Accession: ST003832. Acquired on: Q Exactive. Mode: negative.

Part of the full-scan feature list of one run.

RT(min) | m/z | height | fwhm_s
5.96 | 226.997 | 1.2e6 | 27
5.96 | 124.988 | 6.9e5 | 22
5.99 | 142.999 | 1.6e7 | 27
5.99 | 130.023 | 3.3e6 | 7
5.99 | 149.046 | 2.1e6 | 24
5.99 | 101.025 | 1.7e6 | 19
6.01 | 413.058 | 8.7e6 | 21
6.01 | 221.031 | 6.8e6 | 21
6.01 | 401.058 | 3.5e6 | 35
6.01 | 409.044 | 3.3e6 | 38
6.01 | 390.037 | 3.0e6 | 34
6.01 | 384.051 | 1.5e6 | 28
6.01 | 392.037 | 1.5e6 | 34
6.01 | 321.047 | 7.2e5 | 26
6.01 | 419.069 | 6.9e5 | 24
6.01 | 83.014 | 2.3e6 | 6
6.01 | 373.023 | 9.3e5 | 43
6.01 | 148.034 | 7.0e5 | 36
6.06 | 89.025 | 3.9e6 | 13
6.09 | 233.031 | 1.8e7 | 36
6.14 | 135.030 | 2.7e6 | 15
6.26 | 102.020 | 1.9e6 | 6
6.28 | 355.053 | 4.1e6 | 87
6.28 | 89.025 | 3.0e6 | 10
6.28 | 135.030 | 2.7e6 | 6
6.35 | 381.049 | 7.7e5 | 53
6.36 | 363.039 | 3.4e6 | 91
6.36 | 362.042 | 8.2e5 | 71
6.41 | 112.988 | 2.7e6 | 7
6.41 | 87.009 | 1.3e6 | 9
6.48 | 135.030 | 2.6e6 | 11
6.48 | 71.014 | 7.0e5 | 35
6.58 | 85.030 | 1.6e6 | 15
6.58 | 75.009 | 8.0e5 | 24
6.61 | 87.009 | 1.2e6 | 5
6.68 | 99.009 | 3.4e6 | 6
6.68 | 117.019 | 1.9e6 | 39
6.79 | 335.044 | 1.8e6 | 44
6.81 | 135.030 | 2.7e6 | 6
6.81 | 87.009 | 1.2e6 | 12
6.81 | 101.025 | 9.0e5 | 9
6.86 | 99.009 | 3.1e6 | 11
6.86 | 177.041 | 1.8e6 | 118
6.91 | 163.025 | 1.2e7 | 87
6.91 | 254.016 | 8.3e5 | 69
6.96 | 173.010 | 6.4e6 | 12
6.96 | 135.030 | 2.8e6 | 15
6.99 | 116.072 | 9.9e5 | 9
7.04 | 122.086 | 1.2e6 | 17
7.06 | 112.988 | 1.1e6 | 16
7.06 | 164.029 | 7.0e5 | 103
7.14 | 173.010 | 6.1e6 | 22
7.14 | 114.056 | 4.9e6 | 18
7.14 | 455.086 | 3.4e6 | 22
7.14 | 135.030 | 2.6e6 | 15
7.14 | 128.036 | 1.7e6 | 9
7.14 | 120.070 | 8.3e5 | 15
7.14 | 437.075 | 7.9e5 | 30
7.14 | 454.089 | 7.6e5 | 21
7.21 | 175.025 | 2.9e6 | 16
7.21 | 146.046 | 1.6e6 | 19
7.26 | 87.009 | 1.1e6 | 18
7.26 | 75.009 | 9.4e5 | 22
7.31 | 377.054 | 4.1e6 | 84
7.31 | 187.025 | 3.8e6 | 21
7.31 | 175.025 | 2.0e6 | 13
7.31 | 376.058 | 9.9e5 | 81
7.31 | 172.026 | 8.7e5 | 21
7.31 | 154.999 | 7.0e5 | 21
7.34 | 130.999 | 7.8e5 | 21
7.34 | 174.041 | 7.3e5 | 19
7.36 | 394.081 | 1.3e6 | 27
7.36 | 395.065 | 8.7e5 | 29
7.39 | 115.004 | 3.7e6 | 18
7.39 | 87.009 | 1.2e6 | 4
7.46 | 180.067 | 1.7e6 | 13
7.49 | 423.060 | 9.5e6 | 30
7.49 | 391.034 | 3.3e6 | 17
7.49 | 383.048 | 3.2e6 | 21
7.49 | 422.064 | 2.4e6 | 27
7.49 | 409.044 | 2.0e6 | 48
7.49 | 190.094 | 1.7e6 | 13
7.49 | 112.988 | 1.1e6 | 27
7.49 | 390.037 | 8.3e5 | 18
7.51 | 461.075 | 1.2e6 | 21
7.56 | 159.030 | 3.8e6 | 16
7.56 | 111.009 | 2.1e6 | 36
7.58 | 261.062 | 8.1e6 | 21
7.58 | 305.033 | 1.8e6 | 18
7.58 | 171.030 | 1.3e6 | 22
7.58 | 375.075 | 7.4e5 | 14
7.58 | 479.086 | 7.0e5 | 23
7.58 | 217.036 | 6.9e5 | 18
7.61 | 105.019 | 8.9e6 | 7
7.61 | 87.009 | 1.7e6 | 16
7.66 | 135.030 | 2.6e6 | 21
7.66 | 88.004 | 8.3e5 | 6
7.68 | 219.032 | 2.2e6 | 12
7.68 | 111.009 | 1.9e6 | 23
7.68 | 320.044 | 1.2e6 | 14
7.68 | 323.044 | 9.1e5 | 18
7.70 | 406.044 | 1.2e6 | 26
7.73 | 206.031 | 5.6e6 | 23
7.76 | 87.009 | 1.7e6 | 6
7.81 | 440.086 | 1.8e6 | 39
7.81 | 405.049 | 1.1e6 | 45
7.83 | 145.015 | 1.2e7 | 61
7.83 | 130.015 | 1.6e6 | 42
7.83 | 112.988 | 7.2e5 | 8
7.86 | 323.063 | 8.2e5 | 23
7.91 | 94.981 | 2.0e6 | 29
7.93 | 469.102 | 1.4e6 | 14
7.99 | 228.999 | 9.3e5 | 19
8.00 | 401.059 | 1.5e6 | 52
8.01 | 87.009 | 2.1e6 | 10
8.06 | 337.042 | 1.3e6 | 25
8.08 | 363.038 | 2.7e6 | 8
8.08 | 381.049 | 2.2e6 | 8
8.08 | 373.023 | 8.3e5 | 12
8.08 | 362.042 | 7.0e5 | 7
8.10 | 345.028 | 3.0e6 | 7
8.11 | 173.009 | 1.3e8 | 16
8.11 | 99.009 | 2.8e6 | 19
8.11 | 355.053 | 2.6e6 | 12
8.11 | 94.981 | 2.4e6 | 15
8.11 | 124.988 | 1.6e6 | 10
8.11 | 71.014 | 9.8e5 | 15
8.11 | 88.004 | 9.5e5 | 10
8.11 | 128.983 | 7.7e5 | 16
8.11 | 133.015 | 6.9e5 | 21
8.11 | 116.983 | 6.8e5 | 18
8.13 | 335.044 | 7.5e6 | 9
8.13 | 334.047 | 1.8e6 | 9
8.13 | 142.999 | 9.2e6 | 21
8.13 | 317.033 | 3.3e6 | 10
8.13 | 316.037 | 9.0e5 | 9
8.16 | 353.054 | 2.4e6 | 14
8.18 | 249.043 | 7.8e5 | 12
8.18 | 124.988 | 1.4e6 | 10
8.18 | 195.051 | 9.2e5 | 16
8.21 | 163.025 | 4.8e7 | 10
8.23 | 307.049 | 1.4e7 | 12
8.23 | 306.052 | 3.9e6 | 12
8.23 | 341.019 | 9.1e5 | 12
8.26 | 75.009 | 7.2e6 | 6
8.26 | 309.064 | 1.6e6 | 12
8.26 | 71.014 | 1.4e6 | 9
8.26 | 279.041 | 1.1e6 | 13
8.26 | 101.005 | 7.7e5 | 9
8.28 | 391.001 | 7.4e5 | 13
8.28 | 103.004 | 1.1e7 | 13
8.28 | 281.058 | 4.5e6 | 11
8.28 | 164.029 | 3.2e6 | 18
8.28 | 279.066 | 8.9e5 | 4
8.28 | 459.045 | 8.5e5 | 9
8.30 | 279.070 | 1.4e6 | 9
8.31 | 165.041 | 6.7e6 | 16
8.31 | 245.044 | 3.5e6 | 11
8.31 | 154.999 | 2.3e6 | 33
8.33 | 299.063 | 1.5e6 | 12
8.33 | 135.030 | 1.2e9 | 12
8.33 | 271.067 | 1.0e7 | 9
8.33 | 327.058 | 3.5e6 | 16
8.35 | 295.013 | 2.7e6 | 10
8.36 | 279.053 | 2.0e8 | 17
8.36 | 278.057 | 5.1e7 | 17
8.36 | 313.024 | 1.0e7 | 12
8.36 | 75.009 | 8.2e6 | 9
8.36 | 117.019 | 4.7e6 | 12
8.36 | 89.025 | 4.2e6 | 16
8.36 | 431.051 | 2.6e6 | 10
8.36 | 87.009 | 2.1e6 | 9
8.36 | 293.050 | 1.7e6 | 13
8.36 | 71.014 | 1.4e6 | 9
8.38 | 272.071 | 8.3e5 | 10
8.40 | 134.989 | 4.8e6 | 9
8.40 | 96.970 | 4.6e6 | 7
8.40 | 278.931 | 8.2e5 | 13
8.43 | 145.014 | 1.7e8 | 4
8.43 | 137.034 | 1.2e7 | 16
8.43 | 115.004 | 3.3e6 | 6
8.45 | 281.052 | 2.8e7 | 7
8.45 | 309.047 | 5.3e6 | 9
8.48 | 129.020 | 6.9e6 | 12
8.48 | 96.970 | 5.9e6 | 4
8.48 | 145.060 | 2.3e6 | 6
8.50 | 144.967 | 2.9e6 | 7
8.52 | 337.042 | 4.3e6 | 18
8.52 | 288.041 | 9.9e5 | 12
8.53 | 289.038 | 4.4e6 | 12
8.53 | 71.014 | 3.3e6 | 4
8.53 | 144.007 | 1.6e6 | 18
8.53 | 214.997 | 1.4e6 | 15
8.53 | 226.013 | 1.2e6 | 23
8.53 | 199.805 | 9.0e5 | 18
8.55 | 145.014 | 7.7e8 | 13
8.55 | 291.036 | 2.3e7 | 12
8.55 | 115.004 | 1.6e7 | 13
8.55 | 180.991 | 8.8e6 | 15
8.55 | 87.009 | 5.1e6 | 9
8.55 | 99.009 | 2.4e6 | 16
8.55 | 338.045 | 7.5e5 | 6
8.58 | 208.986 | 2.2e6 | 26
8.58 | 197.808 | 2.0e6 | 18
8.58 | 195.811 | 1.6e6 | 16
8.58 | 334.047 | 1.0e6 | 31
8.58 | 323.044 | 8.8e5 | 19
8.60 | 335.044 | 3.4e6 | 38
8.62 | 391.033 | 1.0e6 | 16
8.63 | 98.967 | 3.4e6 | 22
8.63 | 128.036 | 1.1e6 | 37
8.65 | 174.041 | 2.3e6 | 31
8.65 | 210.983 | 8.6e5 | 24
8.65 | 118.051 | 8.2e5 | 13
8.67 | 136.033 | 8.2e6 | 12
8.67 | 75.009 | 1.8e6 | 9
8.67 | 134.989 | 9.6e5 | 9
8.70 | 163.025 | 1.1e7 | 9
8.70 | 161.009 | 1.8e6 | 50
8.72 | 103.004 | 1.8e6 | 18
8.72 | 135.072 | 9.6e5 | 9
8.72 | 292.073 | 6.9e5 | 11
8.74 | 313.024 | 1.4e6 | 9
8.75 | 135.025 | 1.2e6 | 13
8.75 | 201.052 | 1.1e6 | 15
8.77 | 130.051 | 2.0e6 | 10
8.77 | 327.058 | 1.3e6 | 14
8.77 | 171.007 | 9.2e5 | 13
8.77 | 318.097 | 7.5e5 | 11
8.87 | 165.041 | 1.5e7 | 15
8.87 | 309.064 | 8.8e6 | 11
8.87 | 195.051 | 4.3e6 | 15
8.87 | 339.075 | 2.7e6 | 10
8.87 | 308.068 | 2.3e6 | 11
8.87 | 353.054 | 2.2e6 | 37
8.87 | 101.025 | 1.3e6 | 127
8.90 | 338.079 | 6.7e5 | 10
8.92 | 383.065 | 9.9e5 | 14
8.95 | 129.020 | 8.4e6 | 65
8.95 | 89.025 | 1.7e6 | 9
8.95 | 365.054 | 1.2e6 | 15
8.95 | 145.009 | 6.8e5 | 13
8.95 | 145.021 | 6.8e5 | 15
8.97 | 145.062 | 3.0e6 | 4
8.97 | 99.009 | 2.1e6 | 19
8.99 | 401.058 | 9.0e5 | 16
8.99 | 265.057 | 7.9e5 | 15
9.01 | 383.048 | 9.0e5 | 16
9.02 | 226.997 | 7.1e6 | 37
9.02 | 127.052 | 7.0e5 | 6
9.04 | 408.060 | 9.6e5 | 20
9.07 | 333.047 | 1.5e6 | 13
9.09 | 319.049 | 3.5e6 | 6
9.09 | 318.052 | 9.4e5 | 6
9.12 | 145.062 | 3.1e7 | 12
9.12 | 375.038 | 3.5e6 | 7
9.12 | 127.051 | 2.0e6 | 7
9.12 | 393.049 | 1.8e6 | 10
9.12 | 374.043 | 1.4e6 | 63
9.12 | 71.014 | 1.2e6 | 6
9.12 | 662.105 | 8.1e5 | 10
9.17 | 175.031 | 2.8e7 | 7
9.17 | 359.059 | 7.9e5 | 4
9.19 | 175.035 | 7.0e6 | 4
9.19 | 351.074 | 1.7e6 | 4
9.19 | 390.037 | 7.5e5 | 18
9.19 | 211.002 | 7.0e5 | 9
9.19 | 365.037 | 6.9e5 | 14
9.22 | 87.009 | 1.2e7 | 9
9.24 | 175.013 | 7.5e6 | 10
9.24 | 175.011 | 4.1e6 | 9
9.24 | 391.033 | 2.1e6 | 23
9.24 | 838.143 | 1.2e6 | 9
9.29 | 178.033 | 2.8e6 | 26
9.31 | 175.019 | 8.6e7 | 6
9.31 | 175.017 | 2.7e7 | 12
9.31 | 174.964 | 1.4e7 | 12
9.31 | 175.015 | 1.3e7 | 7
9.31 | 351.042 | 3.0e6 | 4
9.31 | 351.073 | 2.9e6 | 4
9.31 | 86.001 | 2.5e6 | 23
9.31 | 73.029 | 8.1e5 | 4
9.34 | 353.062 | 3.9e6 | 24
9.34 | 131.046 | 1.4e6 | 12
9.34 | 393.014 | 1.1e6 | 10
9.36 | 175.025 | 3.2e9 | 22
9.36 | 115.004 | 5.9e7 | 26
9.36 | 87.009 | 1.6e7 | 13
9.36 | 174.018 | 6.2e6 | 31
9.36 | 373.040 | 5.8e6 | 26
9.36 | 113.025 | 4.7e6 | 25
9.36 | 360.047 | 4.5e6 | 31
9.36 | 71.014 | 2.8e6 | 4
9.36 | 375.004 | 2.6e6 | 14
9.36 | 176.020 | 1.6e6 | 6
9.36 | 85.030 | 1.5e6 | 69
9.36 | 253.003 | 1.5e6 | 16
9.36 | 363.041 | 1.3e6 | 16
9.36 | 131.035 | 1.2e6 | 29
9.36 | 421.097 | 7.9e5 | 12
9.38 | 351.058 | 1.2e8 | 26
9.38 | 112.988 | 1.1e6 | 51
9.41 | 175.031 | 1.0e8 | 6
9.41 | 186.005 | 1.9e7 | 19
9.41 | 174.964 | 1.5e7 | 16
9.41 | 362.037 | 8.1e6 | 16
9.41 | 351.073 | 4.4e6 | 4
9.41 | 114.020 | 3.9e6 | 20
9.41 | 351.042 | 3.5e6 | 3
9.41 | 176.022 | 2.8e6 | 6
9.41 | 351.080 | 1.3e6 | 13
9.43 | 175.033 | 2.6e7 | 6
9.43 | 71.014 | 3.3e6 | 6
9.46 | 116.007 | 2.6e6 | 26
9.48 | 351.042 | 2.7e6 | 4
9.48 | 175.003 | 2.3e6 | 12
9.48 | 89.025 | 1.8e6 | 47
9.48 | 351.036 | 1.1e6 | 15
9.48 | 75.009 | 9.3e5 | 26
9.48 | 88.012 | 7.2e5 | 15
9.50 | 349.059 | 2.2e6 | 14
9.51 | 351.073 | 2.8e6 | 4
9.51 | 359.059 | 1.3e6 | 4
9.53 | 347.044 | 9.8e5 | 16
9.53 | 135.030 | 1.0e7 | 17
9.53 | 127.004 | 8.4e6 | 26
9.53 | 99.009 | 2.7e6 | 47
9.53 | 174.959 | 2.1e6 | 10
9.53 | 348.063 | 7.9e5 | 9
9.55 | 359.044 | 3.0e7 | 32
9.55 | 358.047 | 8.5e6 | 29
9.55 | 351.042 | 2.4e6 | 4
9.55 | 361.048 | 9.9e5 | 32
9.55 | 83.014 | 9.6e5 | 44
9.57 | 395.065 | 2.4e6 | 48
9.58 | 175.019 | 5.4e7 | 6
9.58 | 351.073 | 2.4e6 | 4
9.63 | 305.052 | 8.5e5 | 27
9.65 | 534.123 | 5.8e6 | 12
9.65 | 117.019 | 1.6e6 | 44
9.65 | 893.228 | 1.1e6 | 13
9.65 | 214.049 | 7.8e5 | 10
9.68 | 535.126 | 1.3e6 | 10
9.70 | 102.056 | 1.5e6 | 13
9.70 | 358.092 | 1.1e6 | 10
9.73 | 146.046 | 1.1e8 | 9
9.73 | 367.053 | 2.3e7 | 42
9.73 | 128.036 | 1.2e7 | 13
9.73 | 175.033 | 3.9e6 | 7
9.73 | 111.009 | 2.7e6 | 42
9.73 | 101.025 | 2.0e6 | 57
9.73 | 329.113 | 1.4e6 | 8
9.73 | 168.044 | 9.7e5 | 18
9.73 | 161.009 | 9.3e5 | 65
9.73 | 505.145 | 7.5e5 | 7
9.73 | 175.039 | 7.0e5 | 9
9.75 | 96.970 | 5.7e6 | 15
9.75 | 182.059 | 5.0e6 | 16
9.75 | 244.060 | 4.3e6 | 15
9.75 | 319.049 | 1.4e6 | 15
9.75 | 152.060 | 1.3e6 | 12
9.75 | 175.050 | 7.0e5 | 6
9.75 | 78.959 | 6.8e5 | 10
9.82 | 71.014 | 7.5e5 | 9
9.85 | 174.041 | 1.8e7 | 13
9.85 | 175.018 | 2.2e6 | 10
9.85 | 130.051 | 7.7e5 | 12
9.85 | 350.074 | 7.1e5 | 11
9.87 | 87.009 | 4.1e6 | 6
9.90 | 135.030 | 8.2e6 | 40
9.90 | 175.019 | 2.1e6 | 6
9.92 | 132.030 | 6.9e6 | 13
9.92 | 137.041 | 1.2e6 | 13
9.99 | 277.057 | 1.4e6 | 18
10.00 | 375.039 | 3.5e6 | 47
10.01 | 347.039 | 1.0e6 | 10
10.02 | 171.007 | 3.1e6 | 13
10.04 | 111.009 | 2.1e6 | 6
10.04 | 75.009 | 2.0e6 | 16
10.04 | 164.057 | 1.4e6 | 21
10.04 | 127.004 | 9.4e5 | 30
10.07 | 218.031 | 8.4e5 | 56
10.09 | 99.009 | 1.8e6 | 12
10.12 | 87.009 | 4.4e6 | 4
10.12 | 377.054 | 7.2e5 | 29
10.14 | 426.023 | 2.4e6 | 16
10.14 | 393.049 | 3.4e6 | 40
10.14 | 351.058 | 2.8e6 | 3
10.14 | 386.067 | 1.6e6 | 63
10.14 | 175.033 | 1.2e6 | 4
10.14 | 175.018 | 1.2e6 | 15
10.14 | 175.019 | 1.1e6 | 10
10.14 | 392.053 | 1.0e6 | 37
10.14 | 335.043 | 8.8e5 | 3
10.19 | 175.025 | 6.9e7 | 6
10.22 | 385.063 | 1.2e7 | 62
10.22 | 89.025 | 1.7e6 | 10
10.22 | 128.036 | 1.2e6 | 31
10.24 | 94.981 | 3.0e6 | 47
10.27 | 302.534 | 1.1e6 | 12
